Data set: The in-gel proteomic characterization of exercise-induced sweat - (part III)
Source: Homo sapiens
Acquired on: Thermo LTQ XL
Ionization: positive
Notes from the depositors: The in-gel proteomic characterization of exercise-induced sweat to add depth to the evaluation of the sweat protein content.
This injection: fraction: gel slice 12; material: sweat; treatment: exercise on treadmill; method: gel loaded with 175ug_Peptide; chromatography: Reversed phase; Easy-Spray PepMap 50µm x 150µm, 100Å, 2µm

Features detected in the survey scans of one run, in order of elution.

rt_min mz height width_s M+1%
10.10 459.868 1.0e3 104 -
10.10 529.832 7.8e2 191 -
10.10 719.864 7.8e2 104 -
10.10 635.836 7.7e2 95 -
10.10 515.828 7.0e2 96 -
10.10 621.805 6.5e2 135 -
10.10 627.834 5.5e2 48 -
10.10 833.826 4.9e2 177 -
10.10 392.860 3.7e2 67 -
10.26 457.872 5.8e3 266 -
10.26 399.875 3.0e3 257 -
10.26 595.862 2.5e3 265 -
10.26 649.788 2.2e3 257 -
10.26 749.781 1.1e3 123 -
10.26 861.779 9.3e2 181 -
10.26 611.811 9.0e2 219 -
10.26 724.824 8.3e2 191 -
10.26 779.746 7.7e2 219 -
10.26 546.859 7.7e2 219 -
10.26 570.881 7.2e2 152 -
10.26 741.847 6.0e2 182 -
10.26 529.802 5.9e2 104 -
10.26 389.858 5.9e2 140 -
10.26 551.840 5.7e2 171 -
10.26 647.793 5.3e2 58 -
10.26 615.788 5.3e2 77 -
10.26 466.826 4.1e2 133 -
10.42 602.795 2.2e3 238 -
10.42 785.764 1.1e3 247 -
10.42 435.907 7.8e2 114 -
10.42 1020.675 6.5e2 144 -
10.42 394.920 6.4e2 202 -
10.42 622.788 6.2e2 154 -
10.42 872.799 5.8e2 86 -
10.42 354.891 5.7e2 96 -
10.42 759.803 5.7e2 57 -
10.42 387.865 5.3e2 219 -
10.42 878.723 5.0e2 144 -
10.42 666.810 4.8e2 48 -
10.57 530.837 2.2e3 186 -
10.57 487.824 2.2e3 257 -
10.57 619.822 2.1e3 247 -
10.57 412.872 1.4e3 191 -
10.57 611.835 1.0e3 190 -
10.57 429.951 1.0e3 229 -
10.57 1004.704 7.8e2 238 -
10.57 495.808 7.5e2 229 -
10.57 492.861 7.1e2 200 -
10.57 362.948 6.8e2 191 -
10.57 411.888 6.0e2 86 -
10.57 544.865 5.4e2 86 -
10.57 762.763 5.4e2 86 -
10.57 449.879 5.3e2 67 -
10.57 437.888 5.2e2 66 -
10.57 755.798 5.1e2 85 -
10.73 417.886 1.3e3 247 -
10.73 473.873 5.8e2 86 -
10.73 943.776 5.3e2 86 -
10.73 873.774 4.8e2 123 -
10.73 796.750 4.4e2 57 -
10.89 411.946 1.8e3 238 -
10.89 457.896 1.5e3 170 -
10.89 514.844 8.8e2 66 -
10.89 530.894 8.6e2 228 -
10.89 707.795 8.3e2 114 -
10.89 397.880 7.2e2 85 -
10.89 725.802 6.1e2 96 -
10.89 502.858 5.6e2 181 -
10.89 384.896 5.6e2 202 -
10.89 651.803 5.5e2 163 -
11.05 506.836 3.9e3 152 -
11.05 603.826 2.1e3 132 -
11.05 517.789 1.1e3 142 -
11.05 388.872 1.1e3 133 -
11.05 394.865 9.7e2 228 -
11.05 378.917 8.4e2 238 -
11.05 924.717 8.1e2 66 -
11.19 448.878 5.8e3 283 -
11.19 711.771 2.3e3 238 -
11.19 547.844 1.8e3 257 -
11.19 886.740 1.0e3 142 -
11.19 669.794 8.3e2 47 -
11.19 736.821 8.2e2 252 -
11.19 783.761 6.7e2 133 -
11.19 533.870 5.6e2 56 -
11.35 570.828 4.7e3 227 -
11.35 389.873 1.6e3 84 -
11.35 712.802 1.2e3 114 -
11.35 623.792 9.5e2 238 -
11.51 611.856 2.2e3 238 -
11.51 430.873 1.7e3 200 -
11.51 788.742 1.3e3 56 -
11.51 592.822 1.3e3 142 -
11.51 703.762 9.1e2 56 -
11.67 761.759 5.6e3 227 -
11.67 533.810 1.2e3 65 -
11.82 859.780 4.6e3 85 -
11.82 689.830 4.6e3 299 -
11.82 801.782 4.2e3 73 -
11.82 730.804 3.6e3 64 -
11.82 569.825 3.6e3 275 -
11.82 470.874 3.3e3 275 -
11.82 468.849 3.1e3 94 -
11.82 376.887 3.1e3 292 -
11.82 403.852 2.8e3 91 -
11.82 586.858 2.5e3 37 -
11.82 669.784 2.2e3 37 -
11.82 850.786 2.1e3 141 -
11.82 580.840 2.0e3 46 -
11.97 709.816 5.6e3 82 -
11.97 723.806 4.8e3 275 -
11.97 713.793 4.0e3 45 -
11.97 436.891 3.2e3 46 -
11.97 452.854 2.8e3 73 -
11.97 362.853 2.8e3 56 -
11.97 864.765 2.5e3 45 -
11.97 600.847 2.4e3 64 -
11.97 781.763 1.9e3 46 -
12.12 745.787 2.8e3 55 -
12.12 972.735 2.8e3 36 -
12.27 408.919 5.4e3 78 -
12.27 552.937 4.0e3 51 -
12.27 614.841 3.2e3 54 -
12.27 582.803 2.8e3 54 -
12.41 1177.715 6.0e3 85 -
12.41 662.812 5.8e3 58 -
12.41 1076.760 5.5e3 43 -
12.41 969.800 5.2e3 42 -
12.41 725.867 4.9e3 33 -
12.41 478.878 4.2e3 39 -
12.41 615.829 4.1e3 70 -
12.41 787.841 3.8e3 52 -
12.41 441.923 2.8e3 94 -
12.41 502.823 2.8e3 48 -
12.47 638.862 6.0e3 60 -
12.47 845.790 5.8e3 70 -
12.47 1068.800 5.7e3 58 -
12.47 959.739 5.5e3 68 -
12.47 1147.694 5.0e3 69 -
12.47 470.886 4.7e3 48 -
12.47 1017.739 4.7e3 48 -
12.47 624.847 4.3e3 56 -
12.47 542.811 2.7e3 58 -
12.52 1102.778 6.0e3 25 -
12.52 468.911 5.7e3 80 -
12.52 756.827 5.6e3 43 -
12.52 525.848 5.2e3 48 -
12.52 494.870 4.2e3 39 -
12.52 857.808 4.2e3 60 -
12.52 1088.792 4.2e3 30 -
12.52 546.892 3.4e3 67 -
12.63 421.003 6.1e3 87 -
12.63 600.864 5.9e3 77 -
12.63 556.888 5.8e3 102 -
12.63 820.834 5.3e3 43 -
12.63 430.854 5.0e3 56 -
12.63 990.747 4.6e3 85 -
12.63 1124.759 4.4e3 44 -
12.63 1199.706 4.4e3 51 -
12.63 1216.726 4.2e3 33 -
12.68 1140.729 5.8e3 60 -
12.68 828.787 5.8e3 47 -
12.68 998.738 5.6e3 60 -
12.68 716.835 5.5e3 52 -
12.68 842.818 5.4e3 71 -
12.68 692.863 5.4e3 69 -
12.68 1118.707 5.1e3 43 -
12.68 897.734 5.0e3 137 -
12.68 881.762 4.7e3 75 -
12.68 843.832 4.7e3 61 -
12.68 588.857 4.6e3 42 -
12.68 676.790 4.1e3 25 -
12.68 570.866 4.0e3 52 -
12.68 1080.694 3.9e3 25 -
12.68 496.866 3.8e3 49 -
12.76 1218.752 6.0e3 46 -
12.76 707.856 5.3e3 83 -
12.76 896.758 5.0e3 53 -
12.76 810.828 4.5e3 69 -
12.76 676.848 4.4e3 78 -
12.76 1138.710 4.3e3 33 -
12.76 989.758 4.0e3 76 -
12.76 521.868 3.9e3 70 -
12.76 1115.729 3.7e3 33 -
12.76 1101.708 3.2e3 34 -
12.82 992.762 5.6e3 51 -
12.82 580.864 5.5e3 88 -
12.82 772.774 5.4e3 40 -
12.82 1380.662 5.1e3 43 -
12.82 668.830 4.3e3 43 -
12.82 577.848 4.2e3 75 -
12.82 801.782 4.1e3 49 -
12.84 862.826 5.5e3 46 -
12.84 724.883 4.3e3 27 -
12.84 678.786 4.0e3 49 -
12.94 1033.711 5.4e3 69 -
12.94 1500.662 5.1e3 33 -
12.94 841.780 4.7e3 75 -
12.94 875.745 4.4e3 84 -
12.97 868.781 6.0e3 75 -
